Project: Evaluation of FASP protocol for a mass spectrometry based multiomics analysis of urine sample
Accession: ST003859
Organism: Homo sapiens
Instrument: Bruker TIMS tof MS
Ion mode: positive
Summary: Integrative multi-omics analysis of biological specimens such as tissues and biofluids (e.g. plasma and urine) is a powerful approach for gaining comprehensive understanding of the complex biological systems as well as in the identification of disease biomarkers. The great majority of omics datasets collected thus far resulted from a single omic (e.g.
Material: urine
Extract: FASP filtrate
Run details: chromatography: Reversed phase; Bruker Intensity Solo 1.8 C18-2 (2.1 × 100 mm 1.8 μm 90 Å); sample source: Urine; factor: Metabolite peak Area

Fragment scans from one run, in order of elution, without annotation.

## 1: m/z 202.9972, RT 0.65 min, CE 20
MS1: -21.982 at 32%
#m/z (Th), RelativeIntensity
57.070, 999
72.453, 184
124.083, 184
185.314, 184

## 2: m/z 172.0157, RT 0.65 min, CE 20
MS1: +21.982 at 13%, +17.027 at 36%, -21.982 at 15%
#m/z (Th), RelativeIntensity
42.035, 999
55.933, 415
114.143, 138
129.019, 138
137.018, 507

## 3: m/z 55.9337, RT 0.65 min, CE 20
#m/z (Th), RelativeIntensity
44.695, 138
52.977, 138
55.933, 999

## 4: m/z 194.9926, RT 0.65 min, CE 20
#m/z (Th), RelativeIntensity
45.033, 999
56.076, 176
76.993, 176
80.918, 176
85.096, 176
111.954, 176

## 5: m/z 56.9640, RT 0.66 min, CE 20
#m/z (Th), RelativeIntensity
55.933, 797
56.943, 294
56.964, 999

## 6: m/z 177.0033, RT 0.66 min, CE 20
#m/z (Th), RelativeIntensity
42.991, 234
44.992, 330
53.084, 72
56.964, 999
72.935, 298
84.959, 282
112.989, 322
138.041, 298

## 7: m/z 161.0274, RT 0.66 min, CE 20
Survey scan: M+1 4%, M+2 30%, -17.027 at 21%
#m/z (Th), RelativeIntensity
40.987, 999
78.903, 180
86.012, 879
144.061, 180
151.041, 260

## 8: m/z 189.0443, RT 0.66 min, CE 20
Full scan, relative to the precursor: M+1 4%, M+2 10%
#m/z (Th), RelativeIntensity
40.002, 999
44.990, 123
56.964, 848
68.983, 917
83.006, 807
84.009, 616
88.989, 233
105.009, 848
121.994, 479
129.014, 780

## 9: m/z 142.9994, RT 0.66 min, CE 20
#m/z (Th), RelativeIntensity
40.970, 412
41.039, 143
44.059, 143
45.937, 143
55.427, 143
56.963, 650
59.014, 143
63.698, 143
84.959, 999
118.939, 523

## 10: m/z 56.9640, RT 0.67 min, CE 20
#m/z (Th), RelativeIntensity
41.431, 102
43.152, 102
47.328, 102
50.166, 102
56.964, 999

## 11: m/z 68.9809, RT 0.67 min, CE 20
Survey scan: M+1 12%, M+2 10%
#m/z (Th), RelativeIntensity
40.669, 999
51.096, 999
63.097, 999
64.608, 999

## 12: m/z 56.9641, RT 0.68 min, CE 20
#m/z (Th), RelativeIntensity
42.048, 54
47.011, 54
50.371, 54
50.579, 54
56.964, 999

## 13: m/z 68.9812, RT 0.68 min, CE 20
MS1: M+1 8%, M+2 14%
#m/z (Th), RelativeIntensity
41.641, 999
57.267, 999
64.396, 999
64.737, 999

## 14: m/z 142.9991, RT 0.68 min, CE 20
#m/z (Th), RelativeIntensity
40.970, 999
43.485, 45
51.184, 45
56.964, 321
64.366, 45
65.970, 45
71.951, 361
71.963, 266
84.959, 979

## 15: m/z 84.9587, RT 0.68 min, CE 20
#m/z (Th), RelativeIntensity
40.969, 999
55.956, 129
56.963, 219
59.050, 34
71.951, 868

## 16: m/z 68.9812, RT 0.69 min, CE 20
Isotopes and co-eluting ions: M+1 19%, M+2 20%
#m/z (Th), RelativeIntensity
43.794, 204
45.948, 204
53.938, 999
61.765, 204
67.064, 204

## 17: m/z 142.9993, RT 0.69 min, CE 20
#m/z (Th), RelativeIntensity
40.392, 29
40.969, 999
56.941, 256
56.964, 279
56.972, 130
71.951, 846
72.906, 25
73.184, 29
84.959, 772
101.018, 74

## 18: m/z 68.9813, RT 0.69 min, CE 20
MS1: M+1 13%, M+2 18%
#m/z (Th), RelativeIntensity
40.986, 999
54.745, 155
59.254, 155

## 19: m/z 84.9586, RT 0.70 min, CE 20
#m/z (Th), RelativeIntensity
40.969, 999
55.956, 48
56.964, 316
71.951, 520
84.959, 65

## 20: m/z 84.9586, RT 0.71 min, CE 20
#m/z (Th), RelativeIntensity
40.969, 999
41.004, 20
42.985, 45
55.957, 58
56.964, 278
71.951, 468
84.958, 50

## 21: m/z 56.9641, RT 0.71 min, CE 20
#m/z (Th), RelativeIntensity
40.023, 43
43.699, 15
56.964, 999

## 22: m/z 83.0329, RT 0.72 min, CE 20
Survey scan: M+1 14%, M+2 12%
#m/z (Th), RelativeIntensity
40.003, 379
40.970, 610
40.987, 999
49.988, 29
55.957, 302
56.963, 527
56.974, 199
58.997, 154
71.952, 260

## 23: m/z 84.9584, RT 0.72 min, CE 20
#m/z (Th), RelativeIntensity
40.969, 999
53.095, 25
55.057, 20
56.964, 259
71.951, 461
84.956, 22

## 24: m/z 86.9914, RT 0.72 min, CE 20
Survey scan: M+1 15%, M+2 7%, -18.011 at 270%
#m/z (Th), RelativeIntensity
40.988, 999
58.961, 593
68.890, 694
86.992, 694

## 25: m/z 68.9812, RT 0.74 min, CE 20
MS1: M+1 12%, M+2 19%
#m/z (Th), RelativeIntensity
40.987, 939
43.030, 999
44.494, 180
44.796, 180
48.883, 180
53.725, 180
55.937, 180
63.662, 180

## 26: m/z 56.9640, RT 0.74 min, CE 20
#m/z (Th), RelativeIntensity
50.796, 18
56.964, 999

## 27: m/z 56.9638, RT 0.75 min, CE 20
#m/z (Th), RelativeIntensity
56.470, 21
56.964, 999
65.363, 21
75.826, 21
99.386, 21
162.573, 21
166.460, 21
192.961, 21
204.980, 21
443.261, 23

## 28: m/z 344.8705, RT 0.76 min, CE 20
#m/z (Th), RelativeIntensity
40.987, 119
84.958, 345
124.938, 177
140.916, 820
188.953, 153
198.937, 999
214.915, 765
232.926, 405
234.960, 395
250.934, 390

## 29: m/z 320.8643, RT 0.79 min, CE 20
#m/z (Th), RelativeIntensity
40.961, 848
84.960, 753
125.940, 491
145.948, 468
198.943, 611
199.939, 999
202.932, 547
217.948, 785
235.961, 785
236.952, 634

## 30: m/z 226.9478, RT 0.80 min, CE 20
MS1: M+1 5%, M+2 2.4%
#m/z (Th), RelativeIntensity
45.903, 173
67.095, 173
90.976, 999
94.063, 500
109.875, 173
130.089, 173

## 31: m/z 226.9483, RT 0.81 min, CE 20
#m/z (Th), RelativeIntensity
40.962, 423
51.204, 173
56.964, 999
77.535, 173
81.879, 173
87.811, 173
90.975, 960
133.734, 173
135.022, 941
186.342, 173

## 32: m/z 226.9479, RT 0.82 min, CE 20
#m/z (Th), RelativeIntensity
46.989, 547
67.301, 170
68.670, 170
84.959, 415
91.012, 377
113.894, 170
128.303, 170
134.671, 170
141.200, 170
158.960, 999

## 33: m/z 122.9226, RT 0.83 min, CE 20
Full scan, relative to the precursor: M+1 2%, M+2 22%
#m/z (Th), RelativeIntensity
41.105, 999
43.144, 999
48.272, 999
51.608, 999
52.727, 999
57.343, 999
79.361, 999
87.082, 999
91.546, 999
104.357, 999

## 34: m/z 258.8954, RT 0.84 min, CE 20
#m/z (Th), RelativeIntensity
40.961, 457
40.969, 999
84.959, 780
122.923, 304
198.938, 904
206.961, 457
216.948, 323
219.982, 323
234.956, 666
235.962, 257

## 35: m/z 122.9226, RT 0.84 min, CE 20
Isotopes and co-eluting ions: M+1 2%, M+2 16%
#m/z (Th), RelativeIntensity
82.483, 999
95.047, 999
100.726, 999
105.387, 999
112.273, 999
115.548, 999

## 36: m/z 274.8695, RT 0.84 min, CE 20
#m/z (Th), RelativeIntensity
40.961, 357
44.049, 503
112.925, 365
122.929, 591
140.915, 999
186.916, 387
198.931, 693
207.067, 408
214.914, 707
232.926, 744

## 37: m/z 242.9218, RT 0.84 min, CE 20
#m/z (Th), RelativeIntensity
40.962, 999
52.615, 120
110.073, 893
112.077, 120
151.765, 120
154.964, 666
165.915, 120
182.959, 453
211.773, 120

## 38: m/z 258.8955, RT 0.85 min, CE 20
#m/z (Th), RelativeIntensity
55.956, 746
84.946, 187
84.959, 988
122.923, 373
142.998, 329
198.937, 999
199.935, 483
216.948, 373
218.943, 439
234.961, 307

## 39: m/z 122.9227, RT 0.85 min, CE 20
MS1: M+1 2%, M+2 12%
#m/z (Th), RelativeIntensity
46.076, 999
59.334, 999
73.041, 999
114.170, 999

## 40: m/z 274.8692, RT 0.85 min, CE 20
#m/z (Th), RelativeIntensity
40.962, 841
84.963, 495
116.467, 613
122.925, 435
140.915, 465
170.925, 999
232.925, 643
234.957, 465
250.933, 781
251.480, 524

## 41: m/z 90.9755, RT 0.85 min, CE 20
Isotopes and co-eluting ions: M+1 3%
#m/z (Th), RelativeIntensity
57.417, 999
82.426, 999

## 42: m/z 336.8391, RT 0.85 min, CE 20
#m/z (Th), RelativeIntensity
40.960, 999
40.973, 256
84.959, 218
90.981, 288
122.923, 429
124.920, 295
174.899, 243
176.883, 301
200.037, 237
204.933, 256

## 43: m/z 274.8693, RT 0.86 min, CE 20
#m/z (Th), RelativeIntensity
40.008, 115
40.969, 768
41.882, 115
43.692, 115
44.622, 115
46.908, 115
56.049, 487
90.975, 999
122.922, 666
232.928, 589

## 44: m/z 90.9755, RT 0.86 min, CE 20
#m/z (Th), RelativeIntensity
41.763, 999
72.215, 999
74.073, 999

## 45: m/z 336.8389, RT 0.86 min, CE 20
#m/z (Th), RelativeIntensity
40.961, 999
48.497, 150
49.715, 150
51.556, 150
164.919, 733
168.056, 833
180.886, 666
198.866, 433
200.042, 616
220.874, 782

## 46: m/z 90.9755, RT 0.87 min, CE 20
#m/z (Th), RelativeIntensity
48.987, 999
54.235, 999
58.412, 999
63.046, 999
70.812, 999

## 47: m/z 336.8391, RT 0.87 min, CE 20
#m/z (Th), RelativeIntensity
140.918, 350
176.879, 598
184.900, 265
185.916, 487
196.864, 393
200.040, 999
216.904, 435
267.919, 256
275.405, 350
322.815, 307

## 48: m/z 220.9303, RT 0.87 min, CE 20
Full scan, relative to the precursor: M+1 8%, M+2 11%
#m/z (Th), RelativeIntensity
58.062, 257
60.083, 485
84.958, 885
85.107, 257
176.883, 999
178.816, 257

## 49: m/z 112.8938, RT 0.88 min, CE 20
#m/z (Th), RelativeIntensity
42.032, 999
53.414, 166
53.642, 166
59.080, 166
102.465, 166

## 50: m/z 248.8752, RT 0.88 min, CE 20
#m/z (Th), RelativeIntensity
40.961, 304
62.979, 239
68.980, 478
71.909, 98
101.024, 358
114.050, 98
147.049, 999
180.890, 847
228.994, 98
244.960, 543

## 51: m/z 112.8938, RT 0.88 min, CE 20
#m/z (Th), RelativeIntensity
42.032, 687
43.394, 140
55.054, 999
72.472, 140
74.652, 140

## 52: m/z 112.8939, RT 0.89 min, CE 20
#m/z (Th), RelativeIntensity
53.976, 150
56.049, 932
84.079, 999

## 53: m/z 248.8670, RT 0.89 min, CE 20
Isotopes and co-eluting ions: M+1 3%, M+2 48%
#m/z (Th), RelativeIntensity
40.960, 999
50.944, 136
56.065, 136
68.979, 726
86.997, 802
96.988, 257
112.894, 772
165.039, 560
165.052, 530
180.894, 726

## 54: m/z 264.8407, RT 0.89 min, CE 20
#m/z (Th), RelativeIntensity
40.971, 719
84.959, 666
145.014, 430
163.025, 516
178.891, 752
196.866, 999
197.869, 236
206.901, 290
216.925, 236
220.880, 172

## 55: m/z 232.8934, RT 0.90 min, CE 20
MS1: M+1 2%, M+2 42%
#m/z (Th), RelativeIntensity
68.048, 946
75.045, 120
158.167, 120
164.917, 999

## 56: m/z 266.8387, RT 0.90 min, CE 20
#m/z (Th), RelativeIntensity
40.960, 999
45.686, 81
49.955, 90
80.948, 990
84.958, 369
114.893, 261
164.925, 459
198.865, 549
200.039, 216
220.882, 351

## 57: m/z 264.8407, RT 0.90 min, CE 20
#m/z (Th), RelativeIntensity
40.960, 739
56.963, 919
80.953, 999
84.958, 799
114.891, 799
166.913, 659
198.865, 659
205.944, 639
206.895, 779
225.964, 699

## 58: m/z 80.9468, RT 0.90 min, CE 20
#m/z (Th), RelativeIntensity
50.422, 150
53.607, 150
54.047, 999
68.088, 150
69.519, 150
77.746, 150

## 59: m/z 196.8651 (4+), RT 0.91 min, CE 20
#m/z (Th), RelativeIntensity
56.967, 999
61.856, 123
74.930, 766
89.605, 123
93.242, 123
107.916, 123
140.541, 123
158.111, 123
179.580, 123
181.453, 123

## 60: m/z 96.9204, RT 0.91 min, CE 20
#m/z (Th), RelativeIntensity
54.033, 999
60.884, 173
79.574, 173
81.990, 173

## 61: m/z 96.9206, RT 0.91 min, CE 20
#m/z (Th), RelativeIntensity
60.664, 999
65.998, 999
92.016, 999

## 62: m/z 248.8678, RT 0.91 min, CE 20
#m/z (Th), RelativeIntensity
40.960, 324
41.038, 999
41.820, 122
68.983, 702
116.068, 419
116.208, 175
137.006, 783
146.033, 486
168.990, 351
205.789, 257

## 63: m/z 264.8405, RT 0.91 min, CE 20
#m/z (Th), RelativeIntensity
40.965, 999
44.460, 130
80.946, 695
84.959, 782
112.902, 290
126.980, 898
163.027, 782
176.090, 492
196.867, 434
201.008, 594

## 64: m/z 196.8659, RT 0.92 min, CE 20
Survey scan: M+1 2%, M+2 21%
#m/z (Th), RelativeIntensity
58.501, 143
60.440, 143
65.873, 143
74.930, 999
100.215, 143
107.998, 143
132.452, 143
188.770, 143

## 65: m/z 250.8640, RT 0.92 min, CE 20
#m/z (Th), RelativeIntensity
40.961, 999
84.958, 471
90.718, 101
92.514, 101
93.047, 112
110.895, 101
112.893, 213
150.868, 326
154.939, 606
181.957, 348

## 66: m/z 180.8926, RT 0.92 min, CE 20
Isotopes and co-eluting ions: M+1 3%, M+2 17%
#m/z (Th), RelativeIntensity
41.038, 999
74.088, 161
96.080, 161
119.133, 161
138.964, 642
165.100, 161
169.115, 161

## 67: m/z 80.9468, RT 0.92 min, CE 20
#m/z (Th), RelativeIntensity
49.837, 96
54.034, 999
56.965, 765

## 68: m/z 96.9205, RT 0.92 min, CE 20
#m/z (Th), RelativeIntensity
49.811, 999
52.492, 999
82.107, 999

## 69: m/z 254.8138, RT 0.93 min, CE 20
#m/z (Th), RelativeIntensity
45.033, 745
56.964, 981
76.926, 745
85.064, 999
112.894, 690
136.919, 345
171.009, 836
195.049, 726
196.867, 854
196.884, 527

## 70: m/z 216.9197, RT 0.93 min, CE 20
#m/z (Th), RelativeIntensity
47.205, 264
82.944, 999
86.987, 264
108.626, 264
115.277, 264
117.666, 264
135.179, 264
163.669, 264
175.585, 264
204.913, 264

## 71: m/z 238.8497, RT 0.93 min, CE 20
#m/z (Th), RelativeIntensity
40.961, 825
45.033, 558
56.963, 395
62.946, 418
103.942, 558
120.009, 430
174.984, 453
180.891, 999
181.010, 232
193.103, 511

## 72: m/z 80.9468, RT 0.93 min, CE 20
#m/z (Th), RelativeIntensity
40.968, 230
46.050, 230
53.038, 999
56.963, 743
58.528, 230
70.838, 589
72.215, 230
77.568, 230

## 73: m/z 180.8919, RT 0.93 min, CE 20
#m/z (Th), RelativeIntensity
40.987, 999
69.894, 107
98.333, 107
99.117, 107
131.625, 107

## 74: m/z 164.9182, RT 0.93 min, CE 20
#m/z (Th), RelativeIntensity
46.119, 200
55.102, 200
56.965, 999
61.028, 200
74.171, 200
102.680, 200
132.709, 200

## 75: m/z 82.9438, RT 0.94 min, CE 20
#m/z (Th), RelativeIntensity
42.034, 625
43.941, 69
55.053, 801
56.049, 999
63.937, 69
64.212, 69
67.054, 267

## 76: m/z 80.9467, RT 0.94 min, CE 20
#m/z (Th), RelativeIntensity
49.371, 999
54.152, 999

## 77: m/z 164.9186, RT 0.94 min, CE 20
#m/z (Th), RelativeIntensity
59.341, 214
59.595, 214
62.979, 999
74.941, 214
107.580, 214
109.108, 214
162.746, 214

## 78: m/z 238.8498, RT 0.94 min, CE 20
#m/z (Th), RelativeIntensity
42.985, 460
58.954, 741
76.961, 943
100.029, 404
102.943, 303
143.993, 528
164.930, 370
178.042, 471
180.904, 999
198.003, 135

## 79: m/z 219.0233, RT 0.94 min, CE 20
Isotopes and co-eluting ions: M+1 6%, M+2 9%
#m/z (Th), RelativeIntensity
40.961, 828
122.953, 999
123.688, 219
133.885, 219
141.516, 219

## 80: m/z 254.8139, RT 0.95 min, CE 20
#m/z (Th), RelativeIntensity
45.033, 298
80.947, 999
112.893, 234
118.920, 354
136.926, 588
141.325, 250
186.911, 242
192.886, 250
196.865, 781
196.879, 145

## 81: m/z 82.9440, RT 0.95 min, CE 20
#m/z (Th), RelativeIntensity
41.626, 164
44.084, 164
44.140, 164
48.892, 164
53.304, 164
55.053, 509
55.107, 164
65.815, 164
68.050, 999
73.860, 164

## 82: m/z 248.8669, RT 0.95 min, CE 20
#m/z (Th), RelativeIntensity
40.961, 373
68.982, 590
69.983, 782
80.947, 999
114.890, 674
132.887, 313
180.885, 217
180.904, 349
206.916, 445
222.048, 409

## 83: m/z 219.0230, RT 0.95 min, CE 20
#m/z (Th), RelativeIntensity
42.733, 999
60.079, 999
113.151, 999
122.524, 999
140.322, 999
149.067, 999
153.180, 999
177.591, 999

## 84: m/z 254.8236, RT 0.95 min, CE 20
#m/z (Th), RelativeIntensity
40.960, 475
41.810, 110
63.988, 110
80.946, 682
112.895, 816
136.927, 426
186.913, 475
196.869, 999
198.021, 219
198.876, 390

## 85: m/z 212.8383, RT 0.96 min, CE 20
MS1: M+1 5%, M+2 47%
#m/z (Th), RelativeIntensity
48.011, 999
54.488, 999
66.233, 999
66.274, 999
74.683, 999
81.138, 999
90.001, 999
104.203, 999
119.459, 999
204.553, 999

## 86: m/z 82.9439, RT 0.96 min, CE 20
#m/z (Th), RelativeIntensity
41.037, 999
49.209, 99
49.244, 99
55.053, 505
56.048, 988
58.998, 560
72.341, 99
80.004, 99

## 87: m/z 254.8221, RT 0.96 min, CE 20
#m/z (Th), RelativeIntensity
41.446, 200
80.947, 999
82.944, 506
112.895, 519
136.920, 639
138.903, 519
154.997, 466
196.867, 626
198.874, 666
198.938, 813

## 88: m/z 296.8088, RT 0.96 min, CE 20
#m/z (Th), RelativeIntensity
40.963, 230
112.894, 999
132.986, 204
164.927, 220
180.877, 230
180.896, 690
180.901, 858
182.897, 204
193.107, 209
257.947, 324

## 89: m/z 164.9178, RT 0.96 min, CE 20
#m/z (Th), RelativeIntensity
62.052, 103
62.980, 999
72.998, 93
118.062, 93
127.109, 93
134.059, 93

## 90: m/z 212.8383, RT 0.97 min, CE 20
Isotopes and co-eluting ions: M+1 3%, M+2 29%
#m/z (Th), RelativeIntensity
96.919, 568
110.064, 999
116.958, 155
117.985, 396
155.059, 155
169.131, 155
205.185, 155

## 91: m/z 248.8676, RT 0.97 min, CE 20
#m/z (Th), RelativeIntensity
40.519, 166
68.799, 166
72.215, 166
83.020, 721
132.118, 278
160.038, 481
170.042, 759
180.892, 870
189.044, 999
205.054, 703

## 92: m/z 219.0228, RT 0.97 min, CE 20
#m/z (Th), RelativeIntensity
46.521, 999
49.739, 999
66.420, 999
75.774, 999
81.288, 999
130.261, 999
165.424, 999
173.459, 999
179.217, 999
213.271, 999

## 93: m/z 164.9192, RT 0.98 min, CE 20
#m/z (Th), RelativeIntensity
56.909, 999
76.865, 999
79.616, 999
84.447, 999
93.506, 999
116.958, 999
129.516, 999

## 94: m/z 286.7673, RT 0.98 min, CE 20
#m/z (Th), RelativeIntensity
40.694, 71
112.894, 999
114.891, 468
156.086, 476
166.917, 349
171.979, 151
185.020, 365
227.868, 190
228.999, 309
248.042, 293

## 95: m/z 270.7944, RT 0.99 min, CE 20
#m/z (Th), RelativeIntensity
40.961, 999
80.946, 793
96.921, 522
164.929, 258
168.873, 64
182.043, 213
196.863, 180
196.970, 71
212.838, 251
254.014, 284

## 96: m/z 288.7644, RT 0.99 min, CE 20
#m/z (Th), RelativeIntensity
40.961, 999
43.029, 375
70.078, 345
96.921, 436
103.018, 333
112.892, 285
114.890, 793
147.106, 303
164.918, 345
230.036, 424

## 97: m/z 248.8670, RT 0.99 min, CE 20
#m/z (Th), RelativeIntensity
40.963, 533
56.963, 733
84.010, 699
101.035, 616
114.891, 366
132.973, 699
165.034, 616
188.925, 549
221.044, 682
229.048, 999

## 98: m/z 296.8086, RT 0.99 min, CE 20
#m/z (Th), RelativeIntensity
40.971, 272
55.024, 472
56.052, 636
81.030, 309
96.920, 445
160.984, 590
164.919, 999
178.889, 327
180.898, 926
202.884, 345

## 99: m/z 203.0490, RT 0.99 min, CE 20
#m/z (Th), RelativeIntensity
40.971, 422
43.782, 93
77.173, 93
83.296, 93
84.959, 999
89.961, 484
94.331, 93
104.431, 93
111.758, 93

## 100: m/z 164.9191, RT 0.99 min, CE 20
#m/z (Th), RelativeIntensity
61.570, 999
63.649, 999
63.719, 999
63.729, 999
68.181, 999
76.256, 999
86.140, 999
87.070, 999
101.817, 999
110.086, 999

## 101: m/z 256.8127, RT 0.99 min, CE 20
#m/z (Th), RelativeIntensity
40.962, 857
42.604, 62
62.980, 142
80.947, 999
82.943, 210
138.905, 265
190.958, 179
196.863, 623
196.961, 130
219.103, 259

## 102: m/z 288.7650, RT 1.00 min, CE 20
#m/z (Th), RelativeIntensity
40.963, 560
40.970, 230
41.217, 144
96.921, 280
112.895, 999
114.891, 963
164.920, 194
168.060, 402
192.071, 280
215.057, 223

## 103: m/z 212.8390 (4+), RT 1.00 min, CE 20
#m/z (Th), RelativeIntensity
40.960, 912
43.553, 195
44.049, 912
55.979, 565
56.967, 999
84.032, 195
104.399, 195
109.049, 195
118.044, 195
167.095, 999

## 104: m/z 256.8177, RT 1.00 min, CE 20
#m/z (Th), RelativeIntensity
40.961, 951
56.382, 666
80.947, 999
82.944, 749
114.888, 190
118.920, 583
136.930, 571
196.865, 452
198.936, 357
200.035, 690

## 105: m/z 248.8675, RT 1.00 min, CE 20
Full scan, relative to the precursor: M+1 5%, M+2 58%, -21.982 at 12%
#m/z (Th), RelativeIntensity
40.961, 999
70.103, 161
84.961, 518
105.004, 624
130.011, 856
224.808, 161
245.792, 161

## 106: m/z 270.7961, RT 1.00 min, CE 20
#m/z (Th), RelativeIntensity
80.946, 238
82.958, 246
83.059, 353
90.974, 530
96.921, 999
164.927, 415
166.931, 277
177.997, 300
210.920, 361
212.842, 254

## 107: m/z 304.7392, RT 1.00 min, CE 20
#m/z (Th), RelativeIntensity
40.961, 999
100.976, 515
111.957, 414
114.891, 454
180.895, 848
186.825, 383
201.027, 383
230.028, 616
235.012, 494
244.985, 626

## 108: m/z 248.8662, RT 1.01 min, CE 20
#m/z (Th), RelativeIntensity
96.921, 759
112.893, 684
114.891, 888
129.012, 777
143.040, 611
147.023, 906
166.037, 999
173.054, 647
180.892, 703
191.040, 796

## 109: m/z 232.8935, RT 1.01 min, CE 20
#m/z (Th), RelativeIntensity
72.002, 158
75.075, 158
75.566, 175
88.035, 158
114.890, 666
116.888, 999
124.502, 158
128.018, 946
143.904, 158
185.725, 158

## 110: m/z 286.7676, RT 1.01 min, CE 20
#m/z (Th), RelativeIntensity
40.961, 979
90.976, 803
96.919, 392
98.921, 862
112.893, 999
114.892, 588
132.001, 764
164.917, 548
204.928, 627
270.763, 274

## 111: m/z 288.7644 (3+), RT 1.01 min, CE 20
#m/z (Th), RelativeIntensity
40.960, 481
96.920, 999
98.918, 223
112.894, 885
114.892, 699
157.077, 191
194.019, 191
196.875, 354
215.060, 168
229.973, 195

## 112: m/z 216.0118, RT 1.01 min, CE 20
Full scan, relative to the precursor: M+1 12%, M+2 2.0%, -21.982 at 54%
#m/z (Th), RelativeIntensity
40.361, 112
40.960, 999
57.201, 84
78.209, 84
80.947, 448
127.237, 84
175.356, 84
195.607, 84
211.530, 84

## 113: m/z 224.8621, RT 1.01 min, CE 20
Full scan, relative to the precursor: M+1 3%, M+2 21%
#m/z (Th), RelativeIntensity
84.081, 922
164.951, 999
208.832, 230

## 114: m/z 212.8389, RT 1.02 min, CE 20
#m/z (Th), RelativeIntensity
40.181, 326
40.962, 999
42.395, 195
61.209, 195
80.246, 195
80.949, 847
80.957, 195
81.603, 195
84.274, 195
96.921, 782

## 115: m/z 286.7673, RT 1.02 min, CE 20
#m/z (Th), RelativeIntensity
40.960, 420
98.915, 181
112.894, 999
130.999, 207
158.903, 276
165.970, 181
186.984, 319
230.027, 250
240.859, 202
262.906, 223

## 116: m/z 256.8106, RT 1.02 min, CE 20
#m/z (Th), RelativeIntensity
40.961, 808
56.963, 808
71.073, 823
80.947, 999
118.920, 632
125.000, 735
136.930, 573
154.938, 573
171.966, 646
196.959, 632

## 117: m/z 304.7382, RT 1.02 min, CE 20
#m/z (Th), RelativeIntensity
40.960, 999
43.752, 455
46.063, 495
100.916, 398
112.895, 690
153.981, 382
180.892, 406
198.989, 349
208.016, 487
260.839, 357

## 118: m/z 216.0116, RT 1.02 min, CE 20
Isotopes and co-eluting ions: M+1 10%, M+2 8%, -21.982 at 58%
#m/z (Th), RelativeIntensity
132.101, 999
147.996, 999
174.056, 999
175.940, 999
